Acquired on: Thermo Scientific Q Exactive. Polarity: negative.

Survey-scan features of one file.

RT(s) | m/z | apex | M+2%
76 | 205.108 | 8.6e4 | -
76 | 157.994 | 8.1e4 | -
76 | 149.061 | 7.6e4 | -
76 | 165.067 | 7.0e4 | -
76 | 149.945 | 2.3e5 | -
76 | 135.971 | 1.4e5 | -
76 | 103.957 | 1.3e5 | -
76 | 161.936 | 1.2e5 | -
76 | 440.223 | 9.4e4 | -
76 | 127.015 | 9.2e4 | -
76 | 182.920 | 8.8e4 | -
76 | 273.098 | 6.9e4 | -
77 | 127.997 | 2.4e5 | -
77 | 133.051 | 2.2e5 | -
77 | 112.041 | 2.2e5 | -
77 | 182.922 | 1.6e5 | -
77 | 143.035 | 1.5e5 | -
77 | 247.119 | 1.3e5 | -
77 | 125.061 | 1.3e5 | -
77 | 144.067 | 1.2e5 | -
77 | 118.030 | 8.6e4 | -
77 | 108.046 | 7.6e4 | -
78 | 456.182 | 3.0e5 | -
78 | 147.066 | 2.9e5 | -
78 | 220.996 | 1.7e5 | -
78 | 115.004 | 1.5e5 | -
78 | 125.036 | 9.9e4 | -
78 | 111.009 | 8.4e4 | -
78 | 136.017 | 8.1e4 | -
78 | 127.051 | 8.0e4 | -
78 | 278.133 | 7.7e4 | -
78 | 160.061 | 7.7e4 | -
78 | 202.072 | 7.5e4 | -
78 | 76.012 | 7.4e4 | -
78 | 163.061 | 5.7e4 | -
78 | 173.082 | 3.3e5 | -
78 | 148.906 | 2.9e5 | -
78 | 236.971 | 2.8e5 | -
78 | 157.872 | 2.6e5 | -
78 | 412.192 | 2.2e5 | -
78 | 187.061 | 2.2e5 | -
78 | 189.077 | 1.9e5 | -
78 | 263.012 | 1.6e5 | -
78 | 72.993 | 1.5e5 | -
78 | 381.009 | 1.4e5 | -
78 | 345.016 | 1.2e5 | -
78 | 146.046 | 1.2e5 | -
78 | 135.051 | 9.6e4 | -
78 | 166.051 | 7.7e4 | -
78 | 152.035 | 7.6e4 | -
78 | 199.061 | 7.6e4 | -
78 | 120.987 | 7.5e4 | -
78 | 139.015 | 7.4e4 | -
78 | 172.062 | 7.3e4 | -
78 | 152.047 | 6.1e4 | -
78 | 122.061 | 5.7e4 | -
78 | 78.959 | 5.7e4 | -
78 | 155.046 | 5.5e4 | -
79 | 203.023 | 2.7e5 | -
79 | 116.035 | 2.1e5 | -
79 | 130.051 | 1.6e5 | -
79 | 173.956 | 1.4e5 | -
79 | 158.989 | 1.4e5 | -
79 | 162.020 | 1.3e5 | -
79 | 139.020 | 1.1e5 | -
79 | 159.869 | 1.1e5 | -
79 | 153.017 | 1.0e5 | -
79 | 112.015 | 1.0e5 | -
79 | 100.926 | 1.0e5 | -
79 | 126.936 | 9.9e4 | -
79 | 153.031 | 8.8e4 | -
79 | 249.027 | 8.2e4 | -
79 | 338.999 | 7.0e4 | -
79 | 137.991 | 6.2e4 | -
79 | 174.077 | 5.9e4 | -
79 | 97.931 | 5.4e4 | -
79 | 134.036 | 5.2e4 | -
79 | 114.936 | 3.0e5 | -
79 | 94.972 | 2.0e5 | -
79 | 157.871 | 1.4e5 | -
79 | 314.946 | 1.3e5 | -
79 | 239.033 | 1.1e5 | -
79 | 180.812 | 9.3e4 | -
79 | 187.905 | 8.1e4 | -
79 | 128.933 | 7.8e4 | -
79 | 77.015 | 7.5e4 | -
79 | 368.977 | 6.8e4 | -
80 | 176.817 | 3.4e5 | -
80 | 93.035 | 3.1e5 | -
80 | 167.852 | 2.0e5 | -
80 | 116.935 | 1.5e5 | -
80 | 235.974 | 1.2e5 | -
80 | 92.034 | 1.1e5 | -
80 | 180.813 | 1.0e5 | -
80 | 171.848 | 1.0e5 | -
80 | 172.098 | 1.0e5 | -
80 | 163.040 | 9.7e4 | -
80 | 88.998 | 6.2e4 | -
80 | 203.032 | 5.7e4 | -
80 | 100.946 | 3.3e5 | -
80 | 454.188 | 3.1e5 | -
80 | 202.029 | 1.3e5 | -
80 | 387.026 | 1.2e5 | -
80 | 172.040 | 1.0e5 | -
80 | 159.030 | 9.9e4 | -
80 | 144.916 | 8.7e4 | -
80 | 130.061 | 8.2e4 | -
80 | 203.056 | 7.6e4 | -
80 | 96.009 | 7.1e4 | -
80 | 160.070 | 7.0e4 | -
80 | 263.114 | 7.0e4 | -
80 | 164.042 | 6.1e4 | -
80 | 174.987 | 6.0e4 | -
80 | 201.822 | 5.9e4 | -
80 | 181.087 | 5.4e4 | -
81 | 117.019 | 2.4e5 | -
81 | 314.975 | 2.0e5 | -
81 | 283.029 | 1.8e5 | -
81 | 200.986 | 1.6e5 | -
81 | 115.921 | 1.5e5 | -
81 | 131.035 | 1.3e5 | -
81 | 161.045 | 1.3e5 | -
81 | 142.917 | 1.2e5 | -
81 | 182.010 | 1.0e5 | -
81 | 166.014 | 1.0e5 | -
81 | 232.975 | 8.9e4 | -
81 | 178.051 | 8.0e4 | -
81 | 82.954 | 7.5e4 | -
81 | 182.046 | 6.8e4 | -
81 | 215.051 | 5.9e4 | -
81 | 159.056 | 5.6e4 | -
82 | 202.091 | 2.8e5 | -
82 | 144.045 | 2.5e5 | -
82 | 183.005 | 1.6e5 | -
82 | 255.010 | 1.1e5 | -
82 | 205.072 | 8.6e4 | -
82 | 108.022 | 5.7e4 | -
82 | 89.051 | 5.2e4 | -
82 | 167.046 | 4.9e4 | -
82 | 243.992 | 9.3e4 | -
83 | 410.222 | 8.4e4 | -
83 | 654.302 | 5.3e4 | -
83 | 119.947 | 3.1e5 | -
83 | 427.169 | 2.4e5 | 26
83 | 868.607 | 1.2e5 | -
83 | 121.944 | 9.6e4 | -
83 | 514.284 | 9.0e4 | -
83 | 817.579 | 8.1e4 | -
83 | 278.995 | 4.9e4 | -
84 | 864.575 | 1.1e5 | -
84 | 143.868 | 9.7e4 | -
84 | 215.010 | 6.5e4 | -
84 | 189.858 | 6.4e4 | -
84 | 141.030 | 6.1e4 | -
84 | 158.090 | 4.2e4 | -
84 | 253.217 | 3.8e4 | -
84 | 189.861 | 2.7e5 | -
84 | 191.859 | 1.3e5 | -
84 | 219.855 | 1.3e5 | -
84 | 268.801 | 1.2e5 | -
84 | 191.857 | 8.4e4 | -
84 | 177.845 | 6.6e4 | -
85 | 151.874 | 2.6e5 | -
85 | 221.852 | 1.4e5 | -
85 | 270.798 | 8.0e4 | -
85 | 869.609 | 7.9e4 | -
85 | 187.861 | 6.4e4 | -
86 | 266.804 | 8.4e4 | -
86 | 866.591 | 8.4e4 | -
86 | 178.834 | 6.1e4 | -
86 | 105.961 | 4.9e4 | -
86 | 201.710 | 4.3e4 | -
86 | 203.799 | 2.9e5 | -
86 | 175.840 | 2.1e5 | -
86 | 173.843 | 2.0e5 | -
86 | 170.848 | 1.0e5 | -
86 | 865.578 | 6.0e4 | -
86 | 153.056 | 4.4e4 | -
86 | 132.917 | 4.0e4 | -
87 | 209.949 | 2.5e5 | -
87 | 138.860 | 1.7e5 | -
87 | 150.887 | 1.2e5 | -
87 | 176.981 | 1.0e5 | -
87 | 248.973 | 8.6e4 | -
87 | 177.837 | 7.2e4 | -
87 | 158.863 | 7.0e4 | -
87 | 842.581 | 6.2e4 | -
87 | 193.108 | 5.7e4 | -
87 | 182.861 | 4.3e4 | -
87 | 102.056 | 4.2e4 | -
87 | 195.899 | 3.1e5 | -
87 | 126.905 | 2.8e5 | -
87 | 184.927 | 2.1e5 | -
87 | 173.829 | 1.3e5 | -
87 | 180.860 | 1.2e5 | -
87 | 174.861 | 7.5e4 | -
87 | 177.860 | 7.5e4 | -
87 | 443.164 | 6.0e4 | -
87 | 127.874 | 5.6e4 | -
87 | 176.859 | 4.7e4 | -
